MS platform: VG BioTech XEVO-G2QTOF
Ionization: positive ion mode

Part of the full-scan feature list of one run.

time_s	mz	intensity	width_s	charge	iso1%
56	381.079	1.3e3	5	-	-
58	382.083	1.7e2	3	-	-
59	382.087	1.7e2	5	-	-
60	383.081	1.9e2	5	-	-
67	142.121	4.2e2	9	-	-
67	143.118	5.4e1	4	-	-
69	93.069	5.1e1	6	-	-
77	128.106	1.7e2	3	-	-
86	111.075	3.8e1	6	-	-
95	111.078	9.6e1	2	-	-
96	93.070	4.3e1	13	-	-
99	111.081	1.7e2	3	-	-
100	93.066	9.4e1	1	-	-
103	143.129	1.2e2	1	-	-
103	143.124	2.1e2	4	-	-
104	111.078	4.7e2	2	-	-
105	111.081	3.3e2	3	-	-
105	142.122	2.7e3	5	-	-
105	143.129	1.8e2	4	-	-
109	121.064	5.2e3	3	-	-
109	93.069	8.6e2	5	-	-
109	91.054	4.7e2	5	-	-
109	77.039	4.1e2	3	-	-
110	103.053	6.9e2	3	1	14
118	188.091	2.7e2	3	-	-
124	151.075	3.3e3	4	-	-
124	119.048	1.0e3	4	-	-
124	91.054	8.4e2	4	-	-
124	95.049	2.1e2	4	-	-
125	123.080	3.6e1	3	-	-
132	163.038	3.5e2	5	-	-
133	72.080	5.7e1	2	-	-
134	251.140	3.6e2	3	-	-
135	135.044	1.1e2	3	-	-
136	120.080	1.3e3	4	1	11
136	103.055	1.0e2	4	-	-
137	166.086	2.8e2	2	-	-
140	137.060	6.8e2	3	-	-
140	107.047	7.1e1	1	-	-
140	91.055	1.1e2	3	-	-
